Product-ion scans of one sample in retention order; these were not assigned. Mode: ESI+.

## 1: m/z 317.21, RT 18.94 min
145.075 2
148.994 3
161.068 2
175.168 2
177.170 3
185.138 2
205.180 3
207.163 4
215.159 6
219.175 3
229.112 5
233.060 4
237.139 4
241.179 4
243.151 3
247.105 2
253.212 6
255.128 4
257.185 6
259.143 3
261.021 6
263.080 4
271.230 44
273.116 4
275.234 3
281.152 13
289.255 4
299.132 100

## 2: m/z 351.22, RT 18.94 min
147.063 3
149.125 2
175.078 4
217.176 3
221.048 2
223.009 3
241.159 10
247.124 2
251.015 2
255.245 3
259.114 24
263.272 4
265.141 3
277.123 4
287.156 5
289.164 3
291.316 5
295.094 3
297.149 5
305.128 8
307.169 3
309.240 2
315.266 15
323.143 7
332.350 9
333.108 100
333.702 2
334.256 3

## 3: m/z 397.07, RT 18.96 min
147.145 2
148.898 2
159.108 2
161.101 2
181.071 2
191.231 2
199.150 4
201.132 2
202.206 2
247.099 3
251.033 11
251.911 2
252.964 4
258.986 2
269.163 2
290.881 2
307.255 2
329.051 2
333.246 4
334.297 2
339.189 4
351.160 6
353.211 3
354.017 2
361.158 5
375.987 2
378.209 13
378.984 100

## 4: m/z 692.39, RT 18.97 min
312.122 27
331.367 12
333.350 20
351.351 29
456.238 11
462.083 12
513.316 9
529.395 9
532.180 13
559.797 12
587.374 15
591.403 9
612.506 11
630.399 13
633.336 9
635.370 18
645.586 15
646.599 11
647.325 22
652.999 20
656.301 29
657.146 35
673.417 13
673.963 100
674.622 22
675.222 32
675.786 10
678.997 10

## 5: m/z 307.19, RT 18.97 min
117.099 4
172.980 2
175.103 3
177.115 3
180.089 3
207.015 5
215.114 5
217.012 4
219.008 5
221.160 3
225.251 4
229.092 2
233.092 9
235.276 3
243.286 3
245.152 4
247.142 23
253.202 3
261.120 14
262.075 5
263.309 4
264.817 3
266.023 3
271.286 15
275.009 5
288.294 4
289.041 100
290.160 7

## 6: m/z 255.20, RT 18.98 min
109.089 4
122.936 4
130.093 3
141.008 3
161.041 3
166.919 4
169.004 3
171.108 4
173.028 3
177.166 6
183.087 5
185.071 2
187.061 13
191.201 3
195.137 8
197.182 3
199.215 5
209.064 8
211.238 2
212.136 3
213.038 8
214.193 2
219.086 9
223.131 4
227.079 11
237.122 100
238.082 5
240.190 2

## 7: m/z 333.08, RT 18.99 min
175.056 3
215.173 4
251.312 4
259.091 4
269.304 9
271.137 7
273.110 8
287.109 24
288.138 4
289.031 4
297.083 22
305.118 12
314.051 8
315.139 100
316.083 4

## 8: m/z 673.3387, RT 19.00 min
347.100 1
511.239 100
512.296 14
609.360 1
627.126 1
637.128 2
655.159 4
655.911 1

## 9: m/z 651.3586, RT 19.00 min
291.246 5
318.844 7
324.335 7
341.237 6
350.227 10
383.130 18
447.465 9
485.109 12
487.556 8
523.213 33
524.391 29
529.355 17
535.336 8
587.424 8
589.207 6
593.044 6
597.701 15
601.038 11
605.399 6
606.274 15
607.091 16
614.815 26
615.319 40
616.400 5
619.005 5
633.223 100
634.170 12
641.900 7

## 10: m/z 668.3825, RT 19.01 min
309.368 14
327.088 98
327.951 9
329.320 11
355.327 10
471.111 35
488.227 19
488.848 70
528.368 9
540.402 15
542.321 14
545.140 16
551.912 13
569.286 14
570.261 11
597.115 15
604.974 12
607.085 13
623.387 8
624.290 27
625.294 16
632.327 22
633.102 15
640.146 9
645.718 15
649.642 20
650.416 100
651.244 29

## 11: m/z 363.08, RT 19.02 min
175.037 8
189.188 7
191.055 4
198.990 4
217.218 15
218.024 16
220.902 3
230.185 3
235.074 39
236.138 3
249.239 3
252.934 7
281.255 10
299.262 9
301.149 3
303.183 5
305.066 9
306.980 3
309.135 3
316.287 4
317.204 17
319.220 6
321.182 4
327.010 15
331.035 3
344.067 26
345.113 100
345.993 3

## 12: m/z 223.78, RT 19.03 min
120.966 3
123.062 3
128.016 3
130.034 2
145.128 4
148.001 3
149.001 4
149.979 4
150.989 5
162.965 67
164.035 9
164.996 12
167.008 2
171.994 11
176.977 97
178.079 11
180.069 3
180.999 9
181.837 4
182.900 10
187.016 6
191.031 4
193.078 2
195.017 68
196.030 6
205.074 100
206.048 33
207.089 6

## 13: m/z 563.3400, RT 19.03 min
279.203 6
287.165 4
390.242 4
419.297 61
420.265 26
428.156 4
430.223 4
436.265 6
445.313 6
447.192 7
459.517 4
473.193 4
490.011 4
491.445 4
499.149 13
500.308 10
501.304 4
505.221 7
517.189 12
519.367 6
527.032 18
527.713 4
528.277 5
532.846 8
535.056 4
544.332 7
545.148 100
546.362 15

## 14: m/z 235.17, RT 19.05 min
118.981 2
120.935 8
125.094 2
127.110 8
133.021 6
135.043 4
136.981 4
147.167 5
149.023 6
151.149 3
153.182 3
160.982 3
163.171 9
165.006 10
173.093 5
175.089 36
177.121 5
179.049 25
189.218 18
191.109 5
192.032 2
193.016 17
199.074 6
202.947 3
205.127 2
206.995 10
217.040 100
217.999 3

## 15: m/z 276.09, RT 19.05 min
133.115 7
138.162 6
161.033 4
167.807 6
172.848 5
174.214 9
185.878 5
188.120 5
188.907 6
190.904 5
203.985 12
216.033 5
217.200 10
218.252 8
219.261 6
220.211 5
229.237 6
230.162 9
232.185 21
233.290 8
234.133 10
240.121 14
244.147 9
248.206 22
257.125 37
258.073 100
259.141 19
261.278 6

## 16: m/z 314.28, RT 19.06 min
119.915 2
138.042 3
145.014 4
176.006 4
198.132 2
212.128 2
217.163 2
226.003 8
242.298 3
251.243 4
252.182 4
254.135 14
255.072 7
260.266 3
264.147 5
268.252 11
269.178 81
270.178 10
271.126 10
272.158 13
278.164 9
278.977 5
282.152 6
286.228 15
296.128 100
297.057 18
299.135 4
299.946 5

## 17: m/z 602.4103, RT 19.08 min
171.101 23
214.962 5
291.140 2
302.753 4
345.670 2
346.788 2
364.382 2
415.238 2
431.404 3
463.410 2
501.071 3
502.226 4
515.845 3
520.434 2
521.413 3
522.327 6
523.330 4
539.373 4
541.251 3
556.271 2
557.341 4
559.590 2
566.213 5
567.126 3
580.711 3
584.104 18
585.143 100
592.984 2

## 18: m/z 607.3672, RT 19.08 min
217.209 3
287.036 4
291.232 6
327.275 3
339.122 3
419.221 4
437.438 5
463.253 100
464.376 19
469.258 4
479.308 3
480.367 3
509.397 5
519.387 3
520.348 3
529.639 3
544.337 4
549.410 3
550.470 2
561.758 9
563.047 5
565.237 2
571.140 16
572.025 3
575.150 6
577.191 3
589.133 48
590.001 4

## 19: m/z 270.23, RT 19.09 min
99.929 11
101.007 4
102.053 1
134.975 2
153.893 1
155.999 81
157.014 100
169.040 2
175.225 1
182.107 2
186.039 2
196.032 3
206.174 2
210.243 3
211.050 1
213.036 2
216.228 2
224.043 7
226.218 11
227.259 2
228.171 5
234.205 3
238.171 2
242.264 9
243.201 2
252.103 47
253.186 6
255.154 2

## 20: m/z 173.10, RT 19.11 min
59.984 2
73.980 1
87.981 1
94.913 68
116.054 22
117.077 9
128.987 8
130.111 56
131.027 38
131.876 16
143.037 29
145.061 100
155.020 21
156.029 1
158.126 9

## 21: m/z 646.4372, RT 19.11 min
265.251 10
346.913 7
389.145 4
459.315 3
482.245 7
503.580 2
514.801 3
519.289 7
523.464 4
541.489 3
553.837 3
558.001 5
560.065 4
566.326 9
575.107 4
581.793 4
583.116 3
585.217 4
592.385 4
600.170 10
601.066 3
603.310 7
609.756 10
611.252 4
615.401 5
628.216 31
629.131 100
636.642 3

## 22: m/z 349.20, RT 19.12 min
150.928 4
220.904 6
222.181 3
223.127 3
235.038 3
239.232 4
247.025 4
250.880 3
258.954 4
261.048 5
262.912 3
266.900 6
269.194 3
271.117 5
277.083 3
285.245 7
287.275 9
289.175 7
291.088 11
293.160 12
299.236 3
303.270 12
305.316 6
313.232 13
317.199 4
321.120 3
331.104 100
332.037 8

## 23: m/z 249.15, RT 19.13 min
109.042 2
147.088 1
161.081 3
164.808 1
175.095 2
179.186 1
185.175 1
187.229 2
189.094 7
191.219 2
191.982 2
193.208 4
199.214 1
203.160 6
205.070 3
207.038 4
213.077 5
221.013 16
230.155 1
230.998 100
231.918 2
234.135 2

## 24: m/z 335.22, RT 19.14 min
163.159 3
165.037 4
193.113 3
201.059 3
203.126 3
217.090 5
219.111 3
229.127 5
231.059 4
235.179 3
243.145 4
245.149 4
257.076 4
261.018 5
263.070 4
271.119 7
273.121 6
275.237 8
277.127 4
279.104 4
284.313 3
289.121 13
291.120 4
293.213 3
299.120 14
303.088 3
317.106 100
318.068 6

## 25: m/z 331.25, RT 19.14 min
159.125 2
161.080 2
175.028 2
183.154 1
191.111 2
203.207 2
213.150 2
220.892 2
225.144 2
233.105 2
241.223 1
247.079 2
249.155 3
251.284 4
257.198 2
267.068 13
268.992 16
271.222 3
272.943 2
277.163 2
285.185 13
287.225 3
289.146 2
295.211 31
303.087 2
304.137 2
313.103 100
314.046 3

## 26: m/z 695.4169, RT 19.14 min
269.178 4
369.056 5
390.929 4
399.128 5
413.160 6
437.319 4
459.082 3
502.217 3
507.255 6
533.129 4
549.153 5
551.234 100
561.199 11
567.142 14
590.419 5
594.907 5
607.426 9
632.854 7
636.221 3
637.264 9
641.247 4
645.357 5
649.262 17
651.122 13
659.081 10
667.135 5
677.016 31
677.780 6

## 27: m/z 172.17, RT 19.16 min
73.975 3
88.921 2
116.071 37
130.087 100
153.970 4
155.092 3
156.922 2

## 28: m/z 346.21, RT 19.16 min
109.138 3
155.074 6
172.072 40
175.120 3
200.197 3
218.263 3
219.056 4
230.291 2
232.123 2
246.033 34
264.276 2
264.917 2
274.229 2
275.323 2
282.141 2
286.335 1
292.158 100
300.254 8
300.951 7
302.103 2
304.222 3
310.076 8
310.896 3
314.185 2
319.317 3
327.297 2
328.124 56
329.235 13

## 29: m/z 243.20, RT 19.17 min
81.066 1
123.122 2
129.057 2
135.102 1
140.954 2
143.011 1
144.964 2
155.004 2
161.015 1
163.118 1
165.074 1
173.142 1
181.012 2
183.060 2
185.031 2
189.084 12
193.017 1
197.074 4
198.177 2
199.216 3
200.182 1
201.075 5
207.087 75
208.093 2
211.015 3
215.130 7
225.146 100
225.990 2

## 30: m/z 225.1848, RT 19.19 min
95.107 2
96.997 1
100.129 3
104.933 1
108.991 1
119.002 1
124.907 1
134.943 1
137.057 2
142.898 3
148.990 2
150.931 2
152.182 1
154.968 2
165.003 9
165.962 1
166.898 2
169.096 2
179.106 5
180.149 1
181.180 2
182.195 2
183.131 4
184.084 2
189.176 19
197.176 2
207.182 100
208.091 3

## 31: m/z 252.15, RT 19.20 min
162.965 15
164.050 11
164.946 1
177.032 7
178.096 6
179.030 22
179.984 18
191.047 84
192.032 100
193.053 2
199.145 4
200.148 41
201.092 58
202.231 5
204.085 4
205.128 85
206.046 95
208.239 2
210.226 1
215.245 1
224.117 2
233.093 29
234.149 61
235.203 2

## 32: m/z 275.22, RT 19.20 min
107.080 1
147.185 2
160.176 1
173.013 4
187.202 1
188.101 1
189.093 2
191.092 2
192.990 1
201.032 4
205.175 3
210.932 1
215.074 9
217.116 4
218.062 1
219.122 3
225.102 3
229.166 8
230.014 18
230.980 5
233.162 5
243.110 4
246.053 2
247.049 10
257.120 100
258.108 3

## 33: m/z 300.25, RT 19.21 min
216.922 1
237.114 6
240.099 2
254.181 3
255.063 100
258.228 2
264.289 2
272.115 2
282.068 11
283.064 30

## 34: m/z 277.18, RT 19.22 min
109.100 3
123.061 3
137.174 3
145.038 4
149.995 4
151.091 3
187.190 3
191.085 7
197.001 3
200.950 6
203.047 7
205.216 5
213.172 4
215.097 3
217.191 16
217.971 4
219.237 6
221.006 9
231.047 29
233.293 5
234.143 4
235.146 50
241.159 12
245.101 3
249.089 15
259.033 100
260.103 8
261.998 5

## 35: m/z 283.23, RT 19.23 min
109.116 12
125.030 1
134.029 2
134.966 4
147.077 2
149.019 6
154.862 44
160.859 2
174.081 2
175.194 2
198.914 2
201.183 3
207.075 14
209.076 21
211.255 2
213.213 2
223.134 11
225.141 5
227.084 14
229.283 2
236.996 7
239.142 2
241.293 7
247.135 14
250.925 3
255.092 13
265.117 100
266.093 2

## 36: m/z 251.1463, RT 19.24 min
163.080 14
164.023 1
177.091 5
179.079 20
191.037 100
199.256 6
200.105 48
204.096 3
205.053 95
233.087 45

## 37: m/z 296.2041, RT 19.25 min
123.938 2
130.107 8
148.874 3
155.865 1
167.080 8
188.902 3
195.118 2
216.876 2
222.129 2
224.221 4
232.005 3
235.074 2
238.080 6
239.137 2
240.115 2
241.234 2
250.141 6
251.110 100
252.135 2
254.079 12
255.037 2
259.267 3
260.100 6
261.214 4
268.312 5
277.249 4
278.099 60
279.011 12

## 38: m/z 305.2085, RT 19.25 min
159.115 2
175.081 2
187.167 6
201.194 5
203.207 3
205.103 4
207.069 2
212.271 4
217.102 4
220.783 2
230.965 3
243.046 2
244.959 6
247.047 4
255.208 2
258.159 2
259.107 23
260.062 22
262.094 2
263.140 8
267.160 2
269.154 15
273.074 5
276.249 2
277.063 5
286.207 7
287.137 100
288.267 3

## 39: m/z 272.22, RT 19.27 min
95.060 2
132.022 6
132.871 2
164.099 5
168.827 2
171.009 3
178.170 4
180.996 3
186.204 2
197.929 6
206.104 3
213.958 7
215.940 3
218.161 2
222.279 5
226.078 6
227.269 11
227.808 5
229.102 2
230.256 17
231.179 3
236.090 9
240.083 7
244.116 11
245.049 5
254.075 100
255.053 72
257.065 5

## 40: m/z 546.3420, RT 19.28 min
252.307 7
266.220 9
296.103 7
320.167 6
320.828 8
338.043 7
347.126 9
404.990 16
419.249 8
423.064 8
431.464 8
444.412 8
459.145 6
467.266 6
474.219 8
482.980 31
485.579 15
486.946 6
487.500 9
492.241 20
501.064 22
503.397 18
510.199 10
518.298 9
527.171 15
528.110 100
529.074 36
529.755 7

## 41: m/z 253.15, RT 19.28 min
106.998 4
121.079 1
125.007 3
138.992 2
147.128 10
153.015 2
163.021 7
164.057 14
165.003 12
173.098 2
177.039 3
178.118 7
179.054 13
180.066 16
181.096 23
191.078 23
192.071 83
193.115 77
199.127 3
200.170 41
201.147 50
202.191 10
205.146 19
206.070 100
207.080 77
233.145 2
234.146 40
235.048 43

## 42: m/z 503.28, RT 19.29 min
163.067 3
163.997 2
165.029 2
176.922 2
178.079 1
181.181 1
185.134 1
191.006 3
192.058 1
193.054 3
200.116 2
205.042 5
205.976 2
207.044 3
234.025 1
251.064 100
252.086 51
253.133 99
375.171 3
467.030 2
484.373 1
485.039 8

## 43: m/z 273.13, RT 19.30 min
137.104 5
147.117 6
149.085 3
159.089 6
173.072 3
185.051 6
186.982 5
188.962 8
194.929 2
198.014 3
198.843 4
201.043 6
211.112 3
212.066 3
213.213 14
227.082 13
228.095 4
229.195 3
230.985 17
233.164 13
237.251 9
241.158 5
242.880 2
245.173 23
254.208 19
255.130 100
256.067 3
258.046 5

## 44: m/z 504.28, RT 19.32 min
164.074 3
164.957 2
165.943 1
178.056 3
191.106 3
192.191 3
192.951 4
205.981 3
207.044 2
233.075 2
234.203 3
236.160 3
251.136 59
252.061 77
253.134 100
254.071 85
377.342 3
440.160 2
441.358 1
458.713 2
459.434 2
468.226 2
469.099 3
472.782 1
485.198 2
485.963 15
487.124 7
494.659 1

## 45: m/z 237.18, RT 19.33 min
97.078 1
107.080 2
109.020 4
110.985 2
113.059 2
118.846 1
120.935 3
123.042 3
125.023 1
138.908 1
148.972 3
151.158 3
161.057 5
165.080 4
167.051 3
175.129 7
177.018 26
178.200 2
179.067 1
181.223 4
191.050 10
193.178 2
195.242 5
201.096 10
209.214 6
219.134 100
219.937 3
222.179 1

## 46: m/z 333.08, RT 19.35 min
205.093 9
206.122 12
219.055 7
237.045 5
255.027 10
269.104 8
271.068 10
273.110 8
275.179 8
287.118 28
289.155 7
297.307 14
305.163 14
313.936 9
315.100 100
316.102 5

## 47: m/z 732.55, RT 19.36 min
250.820 22
294.100 22
342.282 54
374.237 14
378.312 13
426.035 13
474.363 12
482.699 14
505.893 33
568.638 32
569.230 24
600.390 17
605.202 41
632.413 22
651.094 20
668.160 47
671.203 50
671.736 26
674.662 17
676.316 30
678.173 23
683.877 37
696.205 84
700.850 50
705.380 34
714.130 78
715.287 100
718.703 17

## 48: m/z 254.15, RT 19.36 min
119.027 12
121.057 12
124.958 14
138.953 14
147.095 87
148.067 32
153.041 16
153.964 7
165.002 16
166.052 7
173.029 7
179.019 14
180.023 8
181.045 73
182.028 30
191.087 9
191.975 14
193.000 93
194.050 50
200.079 34
201.132 39
202.149 20
203.213 7
206.120 14
206.982 100
208.090 58
235.132 45
236.066 52

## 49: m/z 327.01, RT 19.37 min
173.014 1
174.921 19
210.231 1
250.897 100
253.212 1
269.264 1
270.080 3
281.148 4
283.141 2
291.188 2
299.116 2
308.208 7
309.220 20
310.266 1

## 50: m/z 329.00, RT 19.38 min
98.892 6
133.167 2
154.954 3
161.040 2
174.828 24
176.980 10
189.127 3
199.090 2
217.106 7
225.033 4
245.032 10
250.912 56
252.856 100
255.043 3
265.180 3
267.248 2
269.061 3
271.133 4
282.735 3
283.284 11
283.994 3
285.094 5
286.993 2
292.970 6
301.072 3
310.104 8
311.106 48
312.174 3

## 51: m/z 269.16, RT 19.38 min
132.996 4
155.874 5
158.945 2
160.937 4
163.069 4
175.014 2
179.125 6
183.024 2
189.058 5
193.123 4
195.056 6
198.902 7
201.219 2
207.226 3
209.135 5
213.141 2
223.158 24
224.076 3
225.131 6
227.229 8
233.188 8
235.209 23
237.083 2
238.999 3
241.236 8
251.116 100
252.087 5
254.268 5

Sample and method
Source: Ircinia campana
Mass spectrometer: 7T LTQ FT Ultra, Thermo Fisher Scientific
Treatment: exhalent seawater
Material: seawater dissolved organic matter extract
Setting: near-shore hard bottom reef
Method: reverse phase LC, positive ESI, FT-ICR
Data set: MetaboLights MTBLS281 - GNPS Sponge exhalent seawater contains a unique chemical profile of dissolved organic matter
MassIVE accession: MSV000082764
